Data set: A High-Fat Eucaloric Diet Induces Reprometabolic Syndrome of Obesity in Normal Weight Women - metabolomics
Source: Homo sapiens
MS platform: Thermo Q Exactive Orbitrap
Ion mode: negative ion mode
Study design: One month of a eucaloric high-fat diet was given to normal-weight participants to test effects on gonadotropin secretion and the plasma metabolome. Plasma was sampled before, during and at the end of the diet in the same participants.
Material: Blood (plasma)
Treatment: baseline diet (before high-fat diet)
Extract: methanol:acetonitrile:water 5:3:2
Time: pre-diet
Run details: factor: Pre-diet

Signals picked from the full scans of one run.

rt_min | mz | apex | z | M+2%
4.21 | 147.030 | 5.8e4 | - | -
4.21 | 165.041 | 5.2e4 | - | -
4.21 | 177.041 | 4.7e4 | - | -
4.21 | 208.072 | 4.1e4 | - | -
4.23 | 212.937 | 3.0e4 | - | -
4.23 | 133.922 | 2.9e4 | - | -
4.23 | 116.934 | 2.4e4 | - | -
4.23 | 196.977 | 2.0e4 | - | -
4.23 | 252.970 | 1.9e4 | - | -
4.24 | 238.870 | 2.3e5 | - | -
4.24 | 140.034 | 3.4e4 | - | -
4.24 | 116.924 | 1.1e5 | - | -
4.24 | 233.068 | 2.3e4 | - | -
4.24 | 116.053 | 2.1e4 | - | -
4.26 | 184.072 | 3.6e4 | - | -
4.26 | 258.944 | 3.3e4 | - | -
4.26 | 195.052 | 3.0e4 | - | -
4.26 | 100.925 | 2.6e4 | - | -
4.26 | 172.996 | 2.3e4 | - | -
4.26 | 254.865 | 2.1e4 | - | -
4.26 | 96.027 | 1.8e4 | - | -
4.26 | 242.873 | 1.2e5 | - | -
4.26 | 289.897 | 2.3e4 | - | -
4.26 | 190.888 | 2.2e4 | - | -
4.27 | 260.902 | 2.8e4 | - | -
4.27 | 269.983 | 1.6e4 | - | -
4.28 | 240.871 | 3.4e5 | - | -
4.28 | 161.893 | 3.4e5 | - | -
4.28 | 217.003 | 3.1e5 | - | -
4.28 | 237.871 | 2.2e5 | - | -
4.28 | 234.872 | 2.2e5 | - | -
4.28 | 160.976 | 2.0e5 | - | -
4.28 | 236.870 | 1.5e5 | - | -
4.28 | 239.871 | 1.4e5 | - | -
4.28 | 132.981 | 5.3e4 | - | -
4.28 | 196.943 | 4.2e4 | - | -
4.28 | 262.819 | 3.0e4 | - | -
4.28 | 200.880 | 2.9e4 | - | -
4.28 | 192.041 | 2.7e4 | - | -
4.28 | 66.016 | 2.6e4 | - | -
4.28 | 145.922 | 2.5e4 | - | -
4.28 | 117.931 | 2.3e4 | - | -
4.28 | 230.068 | 1.9e4 | - | -
4.29 | 164.895 | 3.3e5 | - | -
4.29 | 158.892 | 3.2e5 | - | -
4.29 | 132.922 | 2.2e5 | - | -
4.29 | 96.976 | 9.7e4 | - | -
4.29 | 224.938 | 9.3e4 | - | -
4.29 | 118.965 | 8.2e4 | - | -
4.29 | 256.910 | 3.6e4 | - | -
4.29 | 178.932 | 3.4e4 | - | -
4.29 | 246.887 | 3.3e4 | - | -
4.29 | 172.885 | 2.5e4 | - | -
4.29 | 142.943 | 2.1e4 | - | -
4.29 | 167.045 | 5.0e4 | - | -
4.29 | 150.937 | 4.4e4 | - | -
4.29 | 131.045 | 3.3e4 | - | -
4.29 | 169.908 | 2.1e4 | - | -
4.29 | 187.097 | 1.9e4 | - | -
4.30 | 146.960 | 2.3e5 | - | -
4.30 | 238.954 | 5.6e4 | - | -
4.30 | 121.003 | 3.2e4 | - | -
4.30 | 215.914 | 1.6e4 | - | -
4.31 | 96.976 | 8.0e4 | - | -
4.31 | 190.928 | 2.1e4 | - | -
4.31 | 125.928 | 1.9e4 | - | -
4.31 | 183.052 | 1.6e4 | - | -
4.32 | 117.932 | 2.2e4 | - | -
4.32 | 145.024 | 1.4e4 | - | -
4.33 | 145.097 | 1.9e4 | - | -
4.33 | 145.032 | 1.4e4 | - | -
4.33 | 183.077 | 1.6e4 | - | -
4.34 | 139.943 | 1.7e4 | - | -
4.37 | 270.926 | 1.5e4 | - | -
4.37 | 196.910 | 2.1e4 | - | -
4.37 | 175.959 | 1.9e4 | - | -
4.37 | 183.934 | 1.6e4 | - | -
4.37 | 206.057 | 1.4e4 | - | -
4.38 | 215.914 | 1.3e4 | - | -
4.38 | 185.154 | 1.1e4 | - | -
4.39 | 116.924 | 6.9e4 | - | -
4.40 | 276.879 | 1.9e4 | - | -
4.40 | 124.003 | 1.5e4 | - | -
4.40 | 210.052 | 1.4e4 | - | -
4.40 | 189.041 | 1.4e4 | - | -
4.40 | 235.872 | 1.1e4 | - | -
4.42 | 241.870 | 1.8e4 | - | -
4.42 | 127.075 | 1.4e4 | - | -
4.43 | 250.867 | 1.5e4 | - | -
4.43 | 88.039 | 1.4e4 | - | -
4.43 | 109.014 | 1.4e4 | - | -
4.43 | 116.078 | 1.3e4 | - | -
4.43 | 266.862 | 1.2e4 | - | -
4.43 | 139.061 | 1.2e4 | - | -
4.43 | 198.901 | 1.2e4 | - | -
4.44 | 100.998 | 1.6e5 | - | -
4.44 | 116.924 | 4.7e4 | - | -
4.44 | 115.002 | 1.8e4 | - | -
4.44 | 93.044 | 1.3e4 | - | -
4.46 | 92.973 | 1.2e4 | - | -
4.46 | 218.006 | 1.4e4 | - | -
4.47 | 172.965 | 1.3e4 | - | -
4.47 | 154.974 | 1.1e4 | - | -
4.47 | 187.072 | 9.9e3 | - | -
4.48 | 269.861 | 1.5e4 | - | -
4.48 | 192.041 | 1.4e4 | - | -
4.48 | 151.025 | 1.2e4 | - | -
4.48 | 252.865 | 1.5e4 | - | -
4.48 | 292.946 | 1.5e4 | - | -
4.48 | 183.052 | 1.3e4 | - | -
4.48 | 165.066 | 1.1e4 | - | -
4.48 | 176.075 | 1.0e4 | - | -
4.49 | 150.946 | 1.1e4 | - | -
4.49 | 122.043 | 9.2e3 | - | -
4.50 | 273.883 | 1.2e4 | - | -
4.51 | 156.990 | 1.2e4 | - | -
4.51 | 199.170 | 1.0e4 | - | -
4.51 | 125.023 | 1.1e4 | - | -
4.53 | 155.056 | 1.3e4 | - | -
4.53 | 172.949 | 1.1e4 | - | -
4.53 | 118.926 | 1.6e5 | - | -
4.53 | 116.923 | 4.4e4 | - | -
4.53 | 168.948 | 3.4e4 | - | -
4.53 | 256.866 | 2.8e4 | - | -
4.53 | 174.066 | 1.5e4 | - | -
4.53 | 112.022 | 1.3e4 | - | -
4.53 | 172.965 | 1.3e4 | - | -
4.53 | 141.988 | 1.1e4 | - | -
4.53 | 88.039 | 1.1e4 | - | -
4.53 | 176.057 | 1.1e4 | - | -
4.53 | 124.998 | 9.6e3 | - | -
4.54 | 272.861 | 2.5e4 | - | -
4.54 | 129.066 | 1.2e4 | - | -
4.54 | 93.000 | 9.9e3 | - | -
4.54 | 252.970 | 8.6e3 | - | -
4.55 | 161.011 | 1.4e4 | - | -
4.55 | 184.036 | 1.1e4 | - | -
4.55 | 149.054 | 1.1e4 | - | -
4.55 | 172.997 | 9.7e3 | - | -
4.56 | 270.860 | 1.6e4 | - | -
4.56 | 198.954 | 1.3e4 | - | -
4.56 | 223.083 | 1.1e4 | - | -
4.56 | 158.035 | 1.0e4 | - | -
4.57 | 173.081 | 1.0e4 | - | -
4.57 | 202.073 | 9.8e3 | - | -
4.58 | 135.044 | 9.4e3 | - | -
4.59 | 172.965 | 1.3e4 | - | -
4.59 | 258.943 | 1.2e4 | - | -
4.59 | 111.044 | 1.1e4 | - | -
4.60 | 99.990 | 1.7e4 | - | -
4.60 | 192.928 | 1.2e4 | - | -
4.60 | 256.919 | 1.1e4 | - | -
4.60 | 138.038 | 9.8e3 | - | -
4.60 | 200.952 | 8.7e3 | - | -
4.61 | 151.025 | 9.3e3 | - | -
4.61 | 137.023 | 8.6e3 | - | -
4.62 | 125.023 | 9.6e3 | - | -
4.63 | 118.926 | 1.5e5 | - | -
4.63 | 137.071 | 1.0e4 | - | -
4.63 | 155.008 | 9.3e3 | - | -
4.63 | 109.022 | 9.1e3 | - | -
4.63 | 269.983 | 8.9e3 | - | -
4.64 | 192.041 | 9.7e3 | - | -
4.64 | 311.014 | 9.3e3 | - | -
4.65 | 190.062 | 1.1e4 | - | -
4.65 | 112.022 | 1.0e4 | - | -
4.66 | 124.998 | 1.1e4 | - | -
4.66 | 214.948 | 1.0e4 | - | -
4.66 | 112.026 | 1.0e4 | - | -
4.66 | 89.034 | 9.8e3 | - | -
4.66 | 158.045 | 9.5e3 | - | -
4.66 | 118.003 | 9.5e3 | - | -
4.66 | 137.966 | 9.2e3 | - | -
4.66 | 99.990 | 1.8e4 | - | -
4.66 | 153.913 | 9.5e3 | - | -
4.67 | 100.998 | 9.2e4 | - | -
4.67 | 80.000 | 1.5e4 | - | -
4.68 | 198.901 | 8.9e3 | - | -
4.68 | 172.949 | 1.1e4 | - | -
4.70 | 187.072 | 8.5e3 | - | -
4.72 | 141.988 | 9.3e3 | - | -
4.73 | 185.154 | 1.2e4 | - | -
4.74 | 131.035 | 1.9e4 | - | -
4.74 | 155.009 | 1.3e4 | - | -
4.74 | 155.056 | 1.1e4 | - | -
4.74 | 90.026 | 9.8e3 | - | -
4.74 | 212.067 | 9.0e3 | - | -
4.74 | 105.029 | 8.9e3 | - | -
4.74 | 189.975 | 8.6e3 | - | -
4.76 | 100.022 | 1.2e4 | - | -
4.76 | 172.964 | 1.1e4 | - | -
4.76 | 146.071 | 9.3e3 | - | -
4.76 | 145.086 | 8.8e3 | - | -
4.76 | 172.997 | 1.1e4 | - | -
4.76 | 156.029 | 9.0e3 | - | -
4.76 | 200.067 | 8.7e3 | - | -
4.76 | 115.998 | 8.6e3 | - | -
4.79 | 350.861 | 1.0e4 | - | -
4.79 | 116.924 | 3.7e4 | - | -
4.79 | 136.039 | 8.5e3 | - | -
